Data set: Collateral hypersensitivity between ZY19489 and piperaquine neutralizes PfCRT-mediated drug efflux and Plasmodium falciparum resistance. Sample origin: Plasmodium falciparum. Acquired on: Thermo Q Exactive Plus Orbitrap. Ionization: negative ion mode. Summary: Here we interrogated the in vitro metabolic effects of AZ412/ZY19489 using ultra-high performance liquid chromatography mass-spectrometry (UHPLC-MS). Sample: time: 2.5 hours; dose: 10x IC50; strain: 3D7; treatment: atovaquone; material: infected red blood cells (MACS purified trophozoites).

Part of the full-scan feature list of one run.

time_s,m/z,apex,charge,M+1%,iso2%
1260,326.271,1.4e5,-,-,-
1260,271.229,1.4e5,-,-,-
1260,369.314,1.0e5,-,-,-
1260,319.217,9.4e4,-,-,-
1260,512.409,8.7e4,-,-,-
1260,550.461,8.1e4,-,-,-
1260,284.238,8.1e4,-,-,-
1260,615.516,5.6e4,-,-,-
1261,305.213,1.4e5,-,-,-
1261,333.209,1.1e5,-,-,-
1261,613.519,1.0e5,-,-,-
1261,405.291,9.1e4,-,-,-
1261,362.272,7.8e4,-,-,-
1261,510.393,7.4e4,-,-,-
1261,637.530,7.0e4,-,-,-
1261,403.281,6.7e4,-,-,-
1261,442.367,6.3e4,-,-,-
1261,568.472,6.1e4,-,-,-
1261,496.414,6.0e4,-,-,-
1261,376.324,2.4e5,1,25,-
1261,377.283,1.6e5,-,-,-
1261,745.506,1.4e5,1,44,-
1262,323.191,1.4e5,-,-,-
1262,257.213,1.1e5,-,-,-
1262,295.229,7.8e4,-,-,-
1262,391.257,5.6e4,-,-,-
1262,269.213,2.5e5,1,19,-
1262,258.208,1.9e5,-,-,-
1262,492.383,7.9e4,-,-,-
1262,417.291,6.2e4,-,-,-
1262,433.321,5.5e4,-,-,-
1263,262.182,1.2e5,-,-,-
1263,459.338,9.1e4,-,-,-
1263,486.357,5.5e4,-,-,-
1264,526.461,5.1e5,1,34,-
1264,512.445,3.9e5,1,29,-
1264,413.340,3.8e5,1,28,-
1264,429.371,2.5e5,1,24,-
1264,376.264,1.9e5,-,-,-
1264,517.367,6.9e4,-,-,-
1264,440.315,5.9e4,-,-,-
1264,378.261,5.7e4,-,-,-
1264,299.235,3.7e5,1,17,-
1264,290.214,1.2e5,-,-,-
1264,391.335,7.7e4,-,-,-
1264,454.331,7.0e4,-,-,-
1264,459.233,6.4e4,-,-,-
1264,463.332,5.2e4,-,-,-
1265,499.377,2.4e5,1,30,-
1265,417.299,9.8e4,-,-,-
1265,475.333,8.2e4,-,-,-
1265,475.320,6.2e4,-,-,-
1265,457.403,4.3e5,1,31,-
1265,425.341,3.6e5,1,29,-
1265,276.198,8.8e4,-,-,-
1265,387.244,7.8e4,-,-,-
1265,469.439,7.0e4,-,-,-
1265,295.204,6.4e4,-,-,-
1265,403.335,6.0e4,-,-,-
1266,344.282,1.5e5,-,-,-
1266,418.371,1.3e5,1,31,-
1266,461.325,1.0e5,-,-,-
1266,297.256,9.0e4,-,-,-
1266,412.292,7.0e4,-,-,-
1266,445.330,6.2e4,-,-,-
1266,440.259,5.8e4,-,-,-
1266,540.404,5.7e4,-,-,-
1267,343.298,3.8e5,1,24,-
1267,431.343,1.4e5,-,-,-
1267,416.304,1.0e5,-,-,-
1267,335.191,1.0e5,-,-,-
1267,487.358,8.9e4,-,-,-
1267,414.336,8.7e4,-,-,-
1267,402.288,7.2e4,-,-,-
1267,376.272,1.2e5,-,-,-
1267,386.272,9.9e4,-,-,-
1267,510.418,9.0e4,-,-,-
1267,374.267,6.1e4,-,-,-
1267,509.434,5.8e4,-,-,-
1267,291.198,5.4e4,-,-,-
1268,355.298,5.3e5,1,23,-
1268,299.214,5.8e4,-,-,-
1268,399.361,4.9e5,1,26,-
1268,447.338,1.4e5,1,25,-
1268,461.379,1.3e5,1,22,-
1268,261.189,1.1e5,-,-,-
1268,281.175,7.5e4,-,-,-
1269,305.196,8.5e4,-,-,-
1269,433.217,8.3e4,-,-,-
1269,496.377,8.0e4,-,-,-
1269,552.477,7.1e4,-,-,-
1269,422.341,6.7e4,-,-,-
1269,484.403,6.1e4,-,-,-
1269,320.201,5.7e4,-,-,-
1270,330.230,2.0e5,-,-,-
1270,271.229,1.8e5,1,18,-
1270,448.309,1.1e5,-,-,-
1270,465.408,7.9e4,-,-,-
1270,464.351,6.1e4,-,-,-
1270,372.277,5.3e4,-,-,-
1270,465.335,4.6e5,1,26,-
1270,341.282,1.2e5,-,-,-
1270,540.465,6.5e4,-,-,-
1270,595.291,5.6e4,-,-,-
1271,323.235,3.1e5,1,18,-
1271,377.259,1.7e5,-,-,-
1271,452.304,1.1e5,-,-,-
1271,500.409,9.4e4,-,-,-
1271,501.393,6.3e4,-,-,-
1271,514.675,5.5e4,-,-,-
1271,653.304,2.4e5,1,37,-
1271,467.387,1.7e5,1,27,-
1272,519.401,2.4e5,1,27,-
1272,474.398,2.3e5,-,-,-
1272,457.367,2.0e5,1,26,-
1272,387.325,7.6e4,-,-,-
1272,442.367,6.0e4,-,-,-
1273,389.266,3.7e5,-,-,-
1273,373.264,2.3e5,-,-,-
1273,388.269,1.9e5,-,-,-
1273,509.364,1.7e5,1,26,-
1273,495.381,1.5e5,-,-,-
1273,351.222,1.3e5,-,-,-
1273,518.405,1.2e5,-,-,-
1273,344.261,1.1e5,-,-,-
1273,360.263,9.0e4,-,-,-
1273,593.529,8.6e4,-,-,-
1273,367.218,8.4e4,-,-,-
1273,544.270,7.5e4,-,-,-
1273,375.261,7.5e4,-,-,-
1273,365.244,7.1e4,-,-,-
1273,379.229,6.4e4,-,-,-
1273,438.336,5.4e4,-,-,-
1273,361.259,1.8e5,1,17,-
1273,457.358,6.0e4,-,-,-
1274,365.282,3.5e5,1,25,-
1274,316.255,1.5e5,-,-,-
1274,337.238,1.4e5,-,-,-
1274,424.309,1.0e5,-,-,-
1274,471.418,9.4e4,-,-,-
1274,520.270,7.4e4,-,-,-
1274,334.242,4.0e5,1,16,-
1274,377.253,3.2e5,1,12,32
1274,415.356,2.7e5,1,26,-
1274,443.351,1.7e5,1,22,-
1274,384.277,1.3e5,-,-,-
1274,333.246,9.2e4,-,-,-
1274,526.424,7.1e4,-,-,-
1274,421.382,6.1e4,-,-,-
1274,472.341,5.9e4,-,-,-
1274,354.286,5.7e4,-,-,-
1274,499.433,5.6e4,-,-,-
1274,399.267,5.5e4,-,-,-
1275,430.330,2.3e5,1,20,-
1275,484.377,1.7e5,1,25,-
1275,368.330,1.3e5,1,26,-
1275,338.272,9.7e4,-,-,-
1275,381.314,7.6e4,-,-,-
1275,556.471,7.1e4,-,-,-
1275,610.592,6.7e4,-,-,-
1275,415.283,6.0e4,-,-,-
1275,493.403,6.0e4,-,-,-
1275,406.304,5.3e4,-,-,-
1275,429.299,5.1e5,1,24,8
1275,453.335,4.2e5,1,27,-
1275,404.307,1.9e5,-,-,-
1275,405.254,9.0e4,-,-,-
1276,444.346,2.3e5,1,21,-
1276,361.251,1.3e5,-,-,-
1277,485.361,3.1e5,1,31,-
1277,414.316,2.4e5,-,-,-
1277,376.272,2.0e5,1,29,-
1277,403.320,1.4e5,-,-,-
1277,368.282,1.2e5,-,-,-
1277,427.356,1.1e5,-,-,-
1277,258.208,1.0e5,-,-,-
1277,420.302,9.1e4,-,-,-
1277,416.314,6.8e4,-,-,-
1277,524.409,6.3e4,-,-,-
1277,401.259,6.0e4,-,-,-
1277,559.360,5.9e4,-,-,-
1277,424.345,2.7e5,1,26,-
1277,299.235,1.5e5,-,-,-
1277,378.339,1.2e5,1,26,-
1277,417.222,9.5e4,-,-,-
1277,412.393,7.4e4,-,-,-
1277,870.406,7.1e4,1,60,-
1277,461.341,5.2e4,-,-,-
1277,466.392,5.2e4,-,-,-
1278,466.367,7.9e4,-,-,-
1278,299.224,7.4e4,-,-,-
1278,386.293,4.6e5,1,21,-
1278,433.310,4.4e5,1,23,-
1278,374.235,1.8e5,1,34,-
1278,375.267,1.3e5,-,-,-
1278,476.321,1.2e5,-,-,-
1278,812.111,6.0e4,-,-,-
1279,376.264,5.3e5,1,21,29
1279,493.330,3.6e5,1,32,-
1279,477.318,2.6e5,1,25,-
1279,710.153,2.4e5,-,-,-
1279,455.315,2.3e5,1,26,-
1279,630.180,1.6e5,1,33,-
1279,472.414,1.5e5,1,27,-
1279,489.279,1.2e5,1,33,-
1279,554.456,6.3e4,-,-,-
1279,411.244,6.0e4,-,-,-
1279,986.464,5.6e4,-,-,-
1280,644.196,4.5e5,1,37,-
1280,403.298,3.0e5,1,26,-
1280,391.275,2.5e5,1,18,31
1280,510.429,9.4e4,-,-,-
1280,623.170,6.8e4,2,88,-
1280,677.185,6.4e4,-,-,-
1280,790.129,4.4e5,1,44,10
1280,399.361,3.1e5,1,24,-
1280,702.217,1.2e5,1,49,-
1280,668.173,1.0e5,1,35,-
1280,570.154,9.3e4,1,45,-
1280,578.493,8.8e4,-,-,-
1281,269.213,4.6e5,1,19,-
1281,634.171,3.0e5,1,40,-
1281,660.170,2.3e5,1,43,-
1281,650.141,1.6e5,1,42,32
1281,634.182,1.3e5,-,-,-
1281,711.156,9.4e4,-,-,-
1281,406.262,8.6e4,-,-,-
1281,696.168,6.4e4,1,50,-
1281,393.314,2.8e5,1,25,-
1281,615.173,1.4e5,1,38,-
1281,433.330,1.2e5,-,-,-
1281,570.171,5.7e4,-,-,-
1282,424.356,6.1e4,-,-,-
1282,513.448,5.2e4,-,-,-
1282,511.377,1.2e5,1,29,-
1282,313.251,5.9e4,-,-,-
1282,448.356,5.6e4,-,-,-
1283,299.260,5.3e5,1,21,-
1283,306.209,3.2e5,1,20,-
1283,371.329,1.6e5,1,22,-
1283,533.434,6.2e4,-,-,-
1284,401.340,2.3e5,1,26,-
1284,361.272,8.4e4,-,-,-
1284,499.341,6.9e4,-,-,-
1284,410.293,5.4e4,-,-,-
1284,417.299,1.1e5,-,-,-
1284,550.461,6.9e4,-,-,-
1285,465.335,4.3e5,1,28,-
1285,407.270,1.6e5,-,-,-
1285,403.275,1.1e5,-,-,-
1285,409.267,6.5e4,-,-,-
1285,416.303,9.9e4,-,-,-
1285,573.376,6.4e4,-,-,-
1286,425.304,5.0e5,1,26,-
1286,542.456,1.3e5,1,30,-
1286,339.303,8.4e4,-,-,-
1286,363.267,7.1e4,-,-,-
1286,523.450,5.3e4,-,-,-
1287,337.207,3.3e5,1,16,-
1287,509.364,3.2e5,1,24,-
1287,518.405,3.0e5,-,-,-
1287,334.242,2.3e5,-,-,-
1287,309.256,1.6e5,1,19,-
1287,377.253,1.2e5,-,-,-
1287,364.299,6.1e4,-,-,-
1287,676.182,5.5e4,-,-,-
1287,407.330,4.9e5,1,25,-
1287,404.307,2.2e5,-,-,-
1287,378.249,2.0e5,-,-,-
1287,417.325,1.4e5,-,-,-
1287,374.256,1.0e5,-,-,-
1287,306.245,8.4e4,-,-,-
1287,827.761,6.9e4,1,59,-
1287,406.304,5.7e4,-,-,-
1288,495.380,2.6e5,1,23,-
1288,502.388,6.6e4,-,-,-
1288,484.330,5.4e4,-,-,-
1288,373.309,5.2e4,-,-,-
1288,415.356,2.7e5,1,25,-
1288,304.229,1.5e5,-,-,-
1288,445.322,1.5e5,1,29,24
1288,290.214,1.5e5,-,-,-
1288,373.264,1.3e5,-,-,-
1288,471.346,1.2e5,1,24,-
1288,372.314,7.5e4,-,-,-
1289,412.320,1.3e5,-,-,-
1289,487.377,8.4e4,-,-,-
1289,424.328,6.7e4,-,-,-
1289,632.486,6.1e4,-,-,-
1290,307.196,5.0e5,1,15,-
1290,653.304,3.0e5,1,34,-
1290,436.356,6.3e4,-,-,-
1290,539.445,6.2e4,-,-,-
1290,445.356,5.4e4,-,-,-
1290,495.346,2.7e5,1,31,-
1290,501.356,5.6e4,-,-,-
1291,489.279,9.7e4,1,29,-
1291,485.223,9.6e4,-,-,-
1291,330.267,8.6e4,-,-,-
1291,507.382,7.6e4,-,-,-
1291,528.477,3.1e5,1,34,-
1291,342.266,1.8e5,1,22,-
1291,404.284,5.2e4,-,-,-
1292,487.264,1.3e5,1,32,-
1292,391.298,7.9e4,-,-,-
1292,468.335,6.6e4,-,-,-
1293,332.225,8.3e4,-,-,-
1293,596.576,8.3e4,1,46,-
1293,344.282,7.0e4,-,-,-
1294,467.387,1.2e5,1,27,-
1294,418.294,8.7e4,-,-,-
1294,401.304,5.0e5,-,-,-
1294,271.229,4.2e5,1,19,-
1294,569.511,1.7e5,-,-,-
1294,485.434,1.3e5,1,28,-
1294,349.251,7.8e4,-,-,-
1294,582.451,7.8e4,-,-,-
1294,421.382,6.4e4,-,-,-
1295,630.526,7.7e4,-,-,-
1296,500.409,1.0e5,-,-,-
1296,483.275,5.9e4,-,-,-
1296,380.213,5.5e4,-,-,-
1296,568.508,4.8e5,-,-,-
1296,346.242,4.6e5,1,18,-
1296,390.249,2.9e5,1,15,-
1296,492.408,2.7e5,-,-,-
1296,441.371,1.4e5,-,-,-
1296,389.253,1.4e5,-,-,-
1296,611.156,1.4e5,1,46,-
1296,397.382,1.3e5,1,31,-
1296,402.307,1.2e5,-,-,-
1296,313.240,1.1e5,-,-,-
1296,345.245,1.1e5,-,-,-
1296,783.698,7.9e4,-,-,-
1296,297.281,7.7e4,-,-,-
1296,552.404,7.1e4,-,-,-
1297,433.358,2.1e5,1,32,35
1297,443.387,2.1e5,1,26,-
1297,554.455,1.9e5,1,36,-
1297,463.320,1.5e5,-,-,-
1297,397.334,7.3e4,-,-,-
1297,366.228,6.1e4,-,-,-
1297,395.366,2.0e5,1,26,-
1297,460.377,6.1e4,-,-,-
1298,381.233,1.7e5,1,20,-
1298,877.773,1.5e5,1,60,-
1298,493.411,8.0e4,-,-,-
1298,420.278,7.3e4,-,-,-
1298,547.432,7.3e4,-,-,-
1298,485.351,6.9e4,-,-,-
1298,663.570,6.8e4,-,-,-
1298,855.791,4.4e5,1,51,16
1298,416.285,1.4e5,-,-,-
1298,561.408,1.2e5,-,-,-
1298,625.339,1.1e5,-,-,-
1298,560.412,8.3e4,-,-,-
1298,493.402,7.8e4,-,-,-
1298,604.420,6.5e4,-,-,-
1298,605.415,6.1e4,-,-,-
1298,851.760,5.6e4,1,61,-
1299,806.739,4.3e5,1,51,17
1299,503.425,1.4e5,1,29,-
1299,459.337,1.2e5,-,-,-
1299,743.490,1.0e5,-,-,-
1299,348.257,8.0e4,-,-,-
1299,759.668,8.0e4,1,55,-
1299,531.424,7.6e4,-,-,-
1299,586.518,6.5e4,-,-,-
1299,603.421,5.5e4,-,-,-
1300,414.316,4.1e5,-,-,-
1300,286.240,3.7e5,1,19,-
1300,441.407,1.4e5,1,28,-
1300,392.265,7.8e4,-,-,-
1300,459.295,5.9e4,-,-,-
1300,553.460,5.3e4,-,-,-
1300,378.339,2.8e5,1,28,-
1300,460.291,1.4e5,1,23,-
1300,416.314,1.4e5,1,39,-
1300,466.392,1.2e5,1,36,-
1300,605.492,6.1e4,-,-,-
1300,448.356,6.1e4,-,-,-
1300,456.335,5.2e4,-,-,-
1301,357.314,2.0e5,1,20,-
1301,417.335,1.2e5,-,-,-
1301,510.429,7.3e4,-,-,-
1301,478.367,5.6e4,-,-,-
1301,399.305,1.9e5,-,-,-
1301,373.272,1.7e5,-,-,-
1301,443.313,1.1e5,-,-,-
1301,468.382,6.1e4,-,-,-
1302,597.307,3.0e5,1,29,-
1302,338.272,1.5e5,1,18,-
1302,395.246,1.2e5,-,-,-
1302,266.213,1.1e5,-,-,-
1302,452.340,8.7e4,-,-,-
1303,486.393,2.9e5,1,29,-
1303,473.398,6.5e4,-,-,-
1303,582.524,6.5e4,-,-,-
1303,421.346,5.8e4,-,-,-
1303,481.367,2.2e5,1,27,-
